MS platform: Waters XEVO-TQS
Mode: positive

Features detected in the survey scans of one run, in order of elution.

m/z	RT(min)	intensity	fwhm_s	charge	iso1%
464.465	5.11	9.7e6	12	-	-
178.124	5.11	9.1e6	110	-	-
177.931	5.11	8.1e6	102	-	-
178.252	5.11	7.6e6	108	-	-
177.611	5.11	5.0e6	108	-	-
178.508	5.11	3.9e6	61	-	-
297.226	5.11	3.7e6	16	-	-
337.820	5.11	3.6e6	14	-	-
157.888	5.11	3.3e6	12	-	-
198.807	5.11	3.3e6	20	-	-
281.218	5.11	3.1e6	20	-	-
337.948	5.11	2.9e6	41	-	-
339.037	5.11	2.5e6	12	-	-
337.308	5.11	2.5e6	16	-	-
199.384	5.15	3.6e6	73	-	-
237.164	5.15	2.9e6	22	-	-
100.445	5.15	2.9e6	33	-	-
114.341	5.15	2.6e6	12	-	-
266.939	5.15	2.5e6	16	-	-
508.705	5.18	1.4e7	12	-	-
508.833	5.18	1.2e7	12	-	-
509.281	5.18	8.7e6	12	-	-
509.217	5.18	7.7e6	10	-	-
128.750	5.18	4.1e6	31	-	-
222.372	5.18	4.0e6	69	-	-
160.577	5.18	2.3e6	20	-	-
294.985	5.22	4.6e6	65	-	-
296.970	5.22	4.0e6	14	-	-
217.377	5.22	3.3e6	61	-	-
150.139	5.22	2.8e6	14	-	-
281.090	5.22	2.3e6	20	-	-
552.048	5.25	2.7e7	6	-	-
552.752	5.25	1.9e7	12	-	-
552.880	5.25	1.7e7	12	-	-
552.816	5.25	1.4e7	12	-	-
553.265	5.25	1.3e7	12	-	-
552.945	5.25	1.3e7	12	-	-
553.457	5.25	1.1e7	12	-	-
553.072	5.25	1.1e7	12	-	-
553.201	5.25	1.1e7	12	-	-
553.137	5.25	1.0e7	12	-	-
553.329	5.25	9.8e6	12	-	-
236.395	5.25	9.7e6	31	-	-
178.380	5.25	7.7e6	100	-	-
177.803	5.25	7.1e6	110	-	-
236.523	5.25	6.9e6	18	-	-
295.113	5.25	4.9e6	35	-	-
199.127	5.25	4.8e6	71	-	-
295.241	5.25	4.7e6	55	-	-
236.716	5.25	3.3e6	14	-	-
237.228	5.25	3.2e6	22	-	-
236.651	5.25	2.8e6	20	-	-
280.322	5.28	1.0e7	102	-	-
294.857	5.28	4.3e6	24	-	-
129.007	5.28	4.3e6	47	-	-
216.865	5.28	4.0e6	20	-	-
129.135	5.28	3.9e6	71	-	-
216.929	5.28	3.7e6	35	-	-
178.700	5.28	3.4e6	18	-	-
198.935	5.28	3.2e6	69	-	-
227.495	5.28	3.1e6	16	-	-
178.316	5.32	8.4e6	96	-	-
250.867	5.32	4.4e6	12	-	-
128.942	5.32	4.1e6	18	-	-
283.267	5.32	3.8e6	24	-	-
195.221	5.32	3.6e6	31	-	-
194.965	5.32	3.1e6	8	-	-
233.642	5.32	2.8e6	22	-	-
179.212	5.32	2.6e6	20	-	-
207.068	5.32	2.5e6	29	-	-
73.611	5.32	2.5e6	20	-	-
640.205	5.35	3.1e7	6	-	-
640.397	5.35	2.9e7	6	-	-
640.333	5.35	2.8e7	6	-	-
640.141	5.35	2.6e7	6	-	-
640.589	5.35	2.6e7	6	-	-
640.525	5.35	2.5e7	6	-	-
178.444	5.35	6.1e6	98	-	-
170.759	5.35	5.7e6	16	-	-
222.116	5.35	4.8e6	86	-	-
280.578	5.35	4.4e6	67	-	-
684.251	5.39	5.0e7	6	-	-
684.379	5.39	4.9e7	6	-	-
684.315	5.39	4.9e7	6	-	-
684.123	5.39	4.2e7	6	-	-
684.507	5.39	4.1e7	6	-	-
683.995	5.39	4.0e7	6	-	-
684.571	5.39	3.8e7	6	-	-
684.635	5.39	3.8e7	6	-	-
684.763	5.39	2.9e7	6	-	-
182.286	5.39	5.2e6	88	-	-
194.197	5.39	4.8e6	63	-	-
193.812	5.39	4.2e6	90	-	-
295.177	5.39	4.2e6	92	-	-
193.748	5.39	4.0e6	73	-	-
195.157	5.39	3.9e6	35	-	-
338.525	5.39	3.5e6	18	-	-
217.185	5.39	3.4e6	80	-	-
295.497	5.39	3.1e6	22	-	-
728.360	5.42	4.6e7	6	-	-
728.616	5.42	3.5e7	6	-	-
194.005	5.42	6.0e6	61	-	-
194.389	5.42	4.8e6	37	-	-
194.069	5.42	4.4e6	73	-	-
239.021	5.42	4.1e6	41	-	-
193.684	5.42	3.2e6	45	-	-
217.057	5.45	6.5e6	31	-	-
217.121	5.45	4.2e6	49	-	-
226.662	5.45	3.9e6	29	-	-
216.993	5.45	3.8e6	41	-	-
158.272	5.49	9.5e6	16	-	-
294.921	5.49	5.6e6	49	-	-
295.433	5.49	5.0e6	43	-	-
221.860	5.49	4.7e6	104	-	-
294.792	5.49	4.0e6	61	-	-
294.729	5.49	3.9e6	39	-	-
293.000	5.52	1.0e7	20	-	-
292.808	5.52	9.3e6	22	-	-
292.615	5.52	5.2e6	16	-	-
293.640	5.52	4.6e6	12	-	-
292.744	5.56	8.0e6	31	-	-
149.179	5.56	7.9e6	18	-	-
148.794	5.56	7.2e6	16	-	-
148.987	5.56	7.1e6	14	-	-
148.923	5.56	7.1e6	14	-	-
149.051	5.56	6.7e6	20	-	-
292.680	5.56	6.5e6	29	-	-
148.859	5.56	5.8e6	20	-	-
148.666	5.56	5.7e6	14	-	-
149.243	5.56	5.6e6	16	-	-
148.730	5.56	5.0e6	20	-	-
193.876	5.56	4.5e6	65	-	-
295.049	5.56	4.3e6	47	-	-
222.308	5.56	3.9e6	18	-	-
293.704	5.56	3.9e6	16	-	-
216.801	5.56	3.4e6	98	-	-
219.170	5.59	7.7e7	6	-	-
218.978	5.59	7.1e7	6	-	-
218.914	5.59	7.1e7	6	-	-
219.234	5.59	6.9e7	6	-	-
219.362	5.59	6.5e7	6	-	-
219.426	5.59	6.4e7	6	-	-
218.850	5.59	5.9e7	6	-	-
218.786	5.59	5.8e7	6	-	-
219.490	5.59	5.0e7	6	-	-
293.064	5.59	1.3e7	22	-	-
293.384	5.59	1.3e7	16	-	-
293.192	5.59	1.0e7	27	-	-
292.872	5.59	9.9e6	22	-	-
292.936	5.59	9.8e6	29	-	-
293.128	5.59	9.5e6	27	-	-
293.256	5.59	9.4e6	31	-	-
293.512	5.59	9.4e6	20	-	-
293.320	5.59	9.3e6	27	-	-
293.448	5.59	7.8e6	27	-	-
177.867	5.59	7.4e6	108	-	-
293.576	5.59	4.7e6	29	-	-
99.612	5.59	4.5e6	96	-	-
161.154	5.59	3.1e6	16	-	-
271.997	5.62	8.6e6	8	-	-
280.450	5.62	7.2e6	75	-	-
177.675	5.62	6.1e6	100	-	-
271.805	5.62	5.9e6	12	-	-
194.261	5.62	5.1e6	55	-	-
251.187	5.62	4.9e6	14	-	-
194.965	5.62	4.6e6	16	-	-
193.941	5.62	4.3e6	75	-	-
251.571	5.62	3.4e6	29	-	-
228.199	5.66	3.8e7	8	-	-
228.135	5.66	3.8e7	8	-	-
228.263	5.66	3.7e7	8	-	-
228.391	5.66	3.4e7	8	-	-
228.007	5.66	3.4e7	8	-	-
227.943	5.66	3.3e7	8	-	-
228.327	5.66	3.3e7	8	-	-
228.071	5.66	3.2e7	8	-	-
250.034	5.66	3.0e7	8	-	-
228.455	5.66	3.0e7	8	-	-
250.162	5.66	2.9e7	8	-	-
227.879	5.66	2.9e7	8	-	-
250.098	5.66	2.8e7	10	-	-
249.970	5.66	2.7e7	10	-	-
227.815	5.66	2.6e7	10	-	-
228.519	5.66	2.6e7	8	-	-
250.227	5.66	2.6e7	8	-	-
227.751	5.66	2.4e7	8	-	-
249.842	5.66	2.4e7	8	-	-
249.906	5.66	2.3e7	8	-	-
250.291	5.66	2.2e7	8	-	-
250.419	5.66	2.1e7	8	-	-
227.687	5.66	2.1e7	8	-	-
250.355	5.66	2.0e7	10	-	-
249.778	5.66	1.9e7	12	-	-
250.483	5.66	1.9e7	10	-	-
250.547	5.66	1.8e7	8	-	-
228.583	5.66	1.7e7	8	-	-
249.714	5.66	1.6e7	10	-	-
250.611	5.66	1.3e7	8	-	-
228.711	5.66	1.2e7	8	-	-
227.623	5.66	1.2e7	6	-	-
